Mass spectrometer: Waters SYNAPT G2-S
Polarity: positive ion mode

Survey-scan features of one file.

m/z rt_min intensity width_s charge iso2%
110.009 0.44 1.9e3 4 - -
214.917 0.44 1.8e3 3 - -
208.982 0.91 1.3e3 70 - -
217.105 1.50 2.8e3 6 - -
291.142 1.53 3.2e3 5 - -
261.132 1.59 1.7e3 5 - -
335.168 1.60 9.6e3 5 1 -
313.186 1.60 2.2e3 5 - -
379.195 1.67 1.1e4 5 1 -
357.212 1.67 6.3e3 5 - -
395.168 1.67 2.0e3 3 - -
418.265 1.72 3.2e3 3 1 -
439.194 1.72 2.1e3 4 - -
401.239 1.73 1.2e4 4 1 -
423.221 1.73 1.1e4 4 1 -
445.265 1.79 9.1e3 4 1 -
462.292 1.79 7.2e3 3 1 -
467.247 1.80 6.9e3 4 - -
483.220 1.80 1.4e3 4 - -
506.317 1.87 8.9e3 5 1 -
489.291 1.87 5.8e3 5 1 -
511.273 1.87 4.7e3 4 1 -
215.126 1.92 2.9e3 7 1 -
550.344 1.97 7.8e3 4 - -
555.300 1.97 2.6e3 4 - -
533.318 1.97 2.4e3 4 - -
476.306 2.02 1.2e3 3 - -
594.371 2.07 5.1e3 3 1 -
599.325 2.07 1.4e3 3 - -
113.964 2.19 1.3e3 265 - -
638.396 2.20 3.0e3 3 - -
239.090 2.59 1.4e3 8 - -
273.168 2.72 2.8e3 7 1 -
229.142 2.72 1.3e3 15 1 -
104.009 3.81 2.1e3 264 - -
196.962 3.90 1.3e3 259 - -
103.009 4.02 2.9e3 259 - -
233.079 4.22 1.2e3 6 - -
102.013 4.49 1.4e4 279 - -
143.040 4.49 1.4e3 202 - -
144.035 4.78 1.2e3 123 - -
267.953 4.79 2.0e3 270 - -
190.945 5.30 1.8e3 264 - -
267.063 5.83 1.4e3 18 - -
1036.796 5.90 7.0e4 7 - -
1166.271 5.90 6.6e4 6 - -
1166.208 5.90 6.4e4 7 - -
1097.845 5.90 6.4e4 7 - -
1166.457 5.90 6.0e4 7 - -
1036.908 5.90 5.9e4 7 - -
1036.685 5.90 5.7e4 6 - -
1166.394 5.90 5.6e4 7 1 -
982.281 5.90 5.6e4 6 - -
1036.629 5.90 5.1e4 6 3 -
982.229 5.90 4.9e4 6 - -
982.387 5.90 4.6e4 6 - -
982.440 5.90 4.2e4 6 - -
1166.019 5.90 3.6e4 7 - -
982.492 5.90 3.3e4 6 - -
933.266 5.90 3.1e4 7 - -
933.166 5.90 3.1e4 6 - -
1166.584 5.90 3.1e4 6 1 37
1097.431 5.90 2.8e4 7 - -
933.117 5.90 2.6e4 7 - -
1037.132 5.90 2.6e4 7 - -
933.067 5.90 2.6e4 7 - -
982.544 5.90 2.4e4 7 - -
982.018 5.90 1.9e4 6 - -
1097.371 5.90 1.8e4 7 1 34
888.778 5.90 1.6e4 9 - -
888.826 5.90 1.4e4 6 - -
888.873 5.90 1.2e4 7 - -
888.731 5.90 1.1e4 7 - -
888.683 5.90 1.1e4 6 - -
932.964 5.90 1.0e4 8 - -
888.968 5.90 9.8e3 6 - -
933.517 5.90 9.5e3 7 - -
984.068 5.90 6.4e3 12 - -
1097.667 5.92 7.1e4 6 - -
1097.725 5.92 6.8e4 7 1 -
1097.548 5.92 5.3e4 6 - -
1097.901 5.92 5.0e4 7 1 46
1097.490 5.92 4.1e4 7 1 -
1037.021 5.92 4.0e4 7 - -
1165.956 5.92 2.5e4 7 - -
1166.645 5.92 2.2e4 8 1 -
1100.136 5.92 1.4e4 10 - -
1037.241 5.92 1.3e4 10 3 -
1168.772 5.92 1.2e4 9 - -
984.492 5.92 1.2e4 10 - -
1166.771 5.92 1.1e4 7 2 -
1038.852 5.92 1.1e4 9 - -
984.436 5.92 1.1e4 8 - -
982.651 5.92 1.1e4 8 - -
1097.311 5.92 1.0e4 7 - -
1038.795 5.92 9.8e3 9 3 -
982.701 5.92 8.6e3 11 - -
935.366 5.92 8.6e3 13 - -
984.334 5.92 8.2e3 10 - -
1037.352 5.92 7.5e3 18 - -
1168.020 5.92 7.3e3 11 - -
935.317 5.92 7.2e3 10 - -
1035.849 5.92 7.0e3 10 - -
1167.958 5.92 7.0e3 10 2 -
1176.520 5.92 6.7e3 9 - -
1103.725 5.92 6.3e3 8 - -
1037.961 5.92 6.2e3 9 - -
984.275 5.92 6.2e3 9 - -
932.918 5.92 5.8e3 8 - -
1107.316 5.92 5.7e3 9 - -
935.063 5.92 5.4e3 8 - -
1109.197 5.92 5.4e3 12 - -
1174.394 5.92 5.1e3 7 - -
1108.138 5.92 5.0e3 14 - -
1103.843 5.92 4.9e3 10 - -
1174.458 5.92 4.9e3 8 - -
1041.131 5.92 4.8e3 16 2 -
1176.585 5.92 4.6e3 12 - -
1173.832 5.92 4.3e3 7 - -
1097.609 5.95 7.7e4 7 - -
1170.145 5.95 7.1e4 10 1 -
1101.255 5.95 5.9e4 10 1 -
1040.129 5.95 5.4e4 9 2 -
985.438 5.95 4.7e4 9 - -
1101.195 5.95 4.5e4 9 - -
1040.074 5.95 4.4e4 10 - -
1169.957 5.95 4.2e4 10 1 16
985.859 5.95 3.5e4 14 - -
936.317 5.95 3.3e4 10 - -
936.516 5.95 3.2e4 12 - -
1101.078 5.95 2.6e4 10 - -
936.217 5.95 2.3e4 12 2 -
1101.018 5.95 2.2e4 10 - -
1169.832 5.95 2.2e4 9 - -
1168.955 5.95 2.0e4 11 - -
936.167 5.95 1.8e4 11 - -
891.731 5.95 1.6e4 10 - -
891.827 5.95 1.5e4 10 - -
1039.075 5.95 1.5e4 8 - -
891.874 5.95 1.5e4 12 - -
891.778 5.95 1.3e4 11 3 -
891.061 5.95 9.4e3 10 - -
984.384 5.95 9.4e3 11 - -
1035.743 5.95 9.4e3 6 - -
984.122 5.95 8.6e3 12 - -
1099.663 5.95 8.2e3 9 - -
1171.518 5.95 7.8e3 12 1 -
1099.312 5.95 7.7e3 10 - -
1099.547 5.95 7.5e3 15 - -
1046.742 5.95 6.6e3 12 - -
981.910 5.95 6.6e3 9 - -
1107.432 5.95 6.6e3 11 - -
1045.855 5.95 6.6e3 7 - -
1107.602 5.95 6.3e3 15 - -
982.754 5.95 6.3e3 18 - -
1168.143 5.95 6.1e3 10 - -
1038.238 5.95 6.1e3 7 3 -
1172.894 5.95 5.5e3 12 - -
1173.766 5.95 5.1e3 7 - -
1047.464 5.95 5.1e3 11 - -
1176.393 5.95 4.9e3 9 2 -
1107.547 5.95 4.4e3 15 - -
1040.461 5.96 1.9e5 5 - -
1101.548 5.96 1.9e5 5 1 15
1101.307 5.96 1.9e5 5 - -
1170.332 5.96 1.8e5 5 - -
1040.352 5.96 1.8e5 5 1 -
1101.490 5.96 1.8e5 5 - -
1170.268 5.96 1.8e5 5 1 12
1101.371 5.96 1.8e5 5 1 -
1101.432 5.96 1.7e5 5 - -
985.647 5.96 1.6e5 5 - -
1040.406 5.96 1.5e5 6 - -
1097.780 5.96 1.4e5 7 1 36
1170.082 5.96 1.4e5 5 1 5
1169.211 5.96 1.4e5 5 1 4
985.703 5.96 1.3e5 5 - -
1040.181 5.96 1.3e5 5 1 -
1039.569 5.96 1.3e5 5 - -
1166.148 5.96 1.2e5 7 - -
1101.787 5.96 1.2e5 5 1 -
1039.741 5.96 1.2e5 5 2 -
1039.291 5.96 1.1e5 5 1 15
985.595 5.96 1.1e5 5 - -
985.488 5.96 1.1e5 5 - -
985.544 5.96 1.1e5 7 - -
1170.457 5.96 1.0e5 8 1 -
1040.516 5.96 1.0e5 8 1 -
936.372 5.96 9.1e4 5 - -
982.336 5.96 9.0e4 7 - -
985.389 5.96 9.0e4 5 - -
1166.078 5.96 9.0e4 7 - -
1100.727 5.96 8.9e4 6 1 -
1166.524 5.96 8.8e4 7 1 31
1036.742 5.96 8.5e4 7 - -
982.121 5.96 8.5e4 7 - -
936.417 5.96 8.3e4 5 - -
1039.461 5.96 8.2e4 7 2 -
1039.351 5.96 8.1e4 6 - -
1169.393 5.96 8.0e4 7 1 11
1039.516 5.96 7.9e4 7 - -
1036.578 5.96 7.9e4 7 1 12
1097.957 5.96 7.5e4 7 1 19
1098.021 5.96 7.3e4 7 1 45
933.218 5.96 7.2e4 7 - -
1169.080 5.96 7.2e4 6 - -
1101.134 5.96 7.2e4 5 - -
982.176 5.96 6.9e4 7 - -
1040.843 5.96 6.9e4 5 - -
1169.457 5.96 6.8e4 9 - -
1169.016 5.96 6.7e4 5 2 -
1100.545 5.96 6.4e4 9 - -
933.315 5.96 6.4e4 7 - -
1036.461 5.96 6.4e4 5 2 -
1102.024 5.96 6.4e4 5 1 -
891.922 5.96 6.3e4 5 - -
933.020 5.96 6.1e4 5 - -
1036.513 5.96 5.5e4 7 3 -
985.332 5.96 5.3e4 5 - -
891.680 5.96 5.2e4 5 - -
1038.899 5.96 5.1e4 5 2 -
986.017 5.96 5.0e4 7 - -
985.016 5.96 5.0e4 5 - -
935.469 5.96 4.9e4 5 1 -
1169.700 5.96 4.8e4 5 2 -
984.598 5.96 4.8e4 5 - -
984.964 5.96 4.7e4 8 - -
1100.962 5.96 4.7e4 5 1 90
891.159 5.96 4.6e4 6 - -
1098.080 5.96 4.6e4 7 1 33
1168.652 5.96 4.5e4 5 2 -
1166.706 5.96 4.4e4 6 1 27
1101.900 5.96 4.4e4 10 1 43
982.070 5.96 4.3e4 7 - -
985.068 5.96 4.2e4 7 1 -
892.065 5.96 4.2e4 5 - -
934.918 5.96 4.0e4 9 1 -
1037.072 5.96 4.0e4 7 - -
933.365 5.96 4.0e4 7 - -
1171.715 5.96 3.9e4 6 - -
1040.685 5.96 3.8e4 19 2 -
985.171 5.96 3.8e4 5 - -
1168.078 5.96 3.7e4 5 - -
1165.829 5.96 3.7e4 5 2 -
984.910 5.96 3.6e4 10 - -
1098.194 5.96 3.6e4 5 1 35
933.470 5.96 3.5e4 7 - -
1168.892 5.96 3.4e4 6 1 36
981.969 5.96 3.4e4 8 - -
851.287 5.96 3.3e4 7 - -
1170.771 5.96 3.3e4 10 - -
1098.838 5.96 3.3e4 6 1 82
933.419 5.96 3.2e4 7 - -
935.616 5.96 3.2e4 6 2 -
891.630 5.96 3.2e4 5 3 -
984.752 5.96 3.1e4 13 - -
851.427 5.96 3.1e4 7 - -
1042.456 5.96 2.9e4 11 - -
1038.357 5.96 2.8e4 3 3 -
1036.400 5.96 2.6e4 7 - -
1170.831 5.96 2.6e4 11 1 -
982.596 5.96 2.6e4 7 - -
1040.910 5.96 2.6e4 9 - -
1173.584 5.96 2.6e4 7 - -
984.011 5.96 2.4e4 5 - -
1098.428 5.96 2.4e4 5 1 -
1167.902 5.96 2.4e4 8 - -
935.764 5.96 2.4e4 9 2 -
1107.731 5.96 2.3e4 5 - -
1165.893 5.96 2.2e4 7 - -
1098.136 5.96 2.1e4 7 - -
1045.794 5.96 2.1e4 6 - -
892.014 5.96 2.0e4 9 - -
851.238 5.96 2.0e4 5 - -
1038.526 5.96 2.0e4 5 2 -
1109.023 5.96 2.0e4 3 - -
1107.372 5.96 2.0e4 9 - -
984.228 5.96 1.9e4 6 - -
1110.960 5.96 1.9e4 3 - -
1172.636 5.96 1.9e4 5 - -
1108.254 5.96 1.8e4 9 1 -
1173.654 5.96 1.8e4 4 - -
1174.522 5.96 1.7e4 7 - -
984.170 5.96 1.7e4 8 - -
985.280 5.96 1.6e4 10 1 -
891.253 5.96 1.6e4 3 - -
1101.607 5.98 6.2e4 13 1 -
1101.666 5.98 5.6e4 12 1 -
1100.605 5.98 4.6e4 12 - -
1169.331 5.98 4.2e4 11 - -
1100.488 5.98 4.1e4 12 - -
1169.268 5.98 4.0e4 12 2 -
1100.664 5.98 3.9e4 14 - -
1100.429 5.98 3.4e4 11 - -
1039.627 5.98 3.3e4 13 3 -
984.857 5.98 2.9e4 13 - -
1039.683 5.98 2.8e4 12 3 -
1100.311 5.98 2.7e4 10 - -
984.647 5.98 2.4e4 12 - -
1169.581 5.98 2.3e4 11 - -
1039.240 5.98 2.3e4 11 - -
935.565 5.98 2.1e4 12 2 -
1039.850 5.98 1.8e4 13 - -
1100.254 5.98 1.8e4 11 - -
935.516 5.98 1.5e4 13 - -
1099.250 5.98 8.6e3 13 - -
935.965 5.98 8.1e3 14 - -
1172.329 5.98 6.2e3 13 - -
1110.844 5.98 5.9e3 8 - -
1103.070 5.98 5.9e3 10 - -
1103.311 5.98 5.8e3 10 - -
983.965 5.98 5.6e3 13 - -
1041.741 5.98 5.6e3 10 - -
1047.634 5.98 5.1e3 10 - -
1109.315 5.98 4.9e3 11 - -
1038.294 5.98 4.8e3 11 3 -
1178.331 5.98 4.3e3 12 - -
1104.430 5.98 3.9e3 10 - -
1170.582 6.00 3.8e4 14 1 -
1170.644 6.00 3.1e4 13 2 -
1170.707 6.00 2.4e4 17 - -
1040.795 6.00 1.9e4 14 2 -
935.666 6.00 1.7e4 11 - -
935.414 6.00 1.1e4 12 2 -
1099.607 6.00 7.6e3 13 - -
1172.206 6.00 6.8e3 12 - -
1168.393 6.00 6.6e3 12 - -
891.350 6.00 5.7e3 6 - -
1177.208 6.00 4.5e3 14 1 -
1108.612 6.00 3.9e3 10 - -
1101.842 6.02 3.4e4 15 - -
985.964 6.02 2.0e4 19 - -
936.667 6.02 1.7e4 13 - -
935.715 6.02 1.5e4 11 1 -
935.814 6.02 1.5e4 16 1 -
986.174 6.02 7.0e3 14 - -
1045.964 6.02 3.4e3 6 - -
985.122 6.03 1.4e4 11 - -
985.228 6.03 1.4e4 10 1 -
935.865 6.03 1.2e4 12 1 -
1171.018 6.03 8.7e3 20 1 54
1102.197 6.03 7.8e3 14 1 -
1098.256 6.07 4.8e3 9 - -
982.806 6.08 4.4e3 6 - -
1103.667 6.08 2.8e3 7 - -
1038.511 6.14 3.0e3 14 - -
985.755 6.15 7.9e4 4 - -
985.911 6.15 6.0e4 6 - -
1039.182 6.15 4.5e4 8 - -
985.330 6.15 2.5e4 3 - -
995.394 6.15 2.1e4 6 - -
1049.349 6.15 1.6e4 10 - -
990.752 6.15 1.0e4 5 - -
1050.244 6.15 8.0e3 10 - -
1040.567 6.17 8.0e4 6 - -
985.807 6.17 6.5e4 19 - -
984.800 6.17 5.1e4 6 - -
1101.075 6.17 4.5e4 6 1 -
1040.847 6.17 4.1e4 7 - -
984.698 6.17 4.0e4 6 - -
1039.792 6.17 4.0e4 6 - -
1101.016 6.17 3.9e4 6 - -
1100.191 6.17 3.5e4 7 - -
982.113 6.17 3.1e4 7 - -
984.540 6.17 2.7e4 3 - -
1166.018 6.17 2.6e4 6 - -
1040.951 6.17 2.4e4 5 - -
1166.900 6.17 2.3e4 9 - -
1166.185 6.17 2.3e4 5 - -
995.547 6.17 2.1e4 5 - -
1102.135 6.17 1.9e4 7 - -
1112.141 6.17 1.8e4 15 - -
1099.735 6.17 1.8e4 5 3 -
986.125 6.17 1.8e4 18 - -
1109.371 6.17 1.8e4 9 - -
1038.731 6.17 1.6e4 8 - -
995.279 6.17 1.6e4 5 - -
982.017 6.17 1.5e4 4 - -
1176.637 6.17 1.1e4 6 - -
1111.840 6.17 1.1e4 8 - -
1111.256 6.17 1.0e4 12 - -
1181.390 6.17 9.6e3 7 - -
1102.426 6.17 9.2e3 9 - -
1049.632 6.17 7.8e3 9 - -
1112.372 6.22 3.0e4 8 - -
1112.665 6.22 2.6e4 5 - -
1100.950 6.22 2.5e4 6 - -
1037.191 6.22 2.1e4 8 - -
1112.201 6.22 2.1e4 11 - -
1098.313 6.22 2.0e4 7 - -
1050.968 6.22 1.8e4 6 - -
1098.096 6.22 1.7e4 9 - -
1112.018 6.22 1.2e4 8 - -
1046.909 6.22 7.2e3 16 - -
985.113 6.22 5.0e3 11 - -
995.443 6.23 8.2e3 15 - -
995.181 6.23 6.0e3 16 - -
1098.141 6.23 2.8e3 14 - -
1112.442 6.25 3.5e4 4 - -
1050.409 6.25 1.7e4 10 3 -
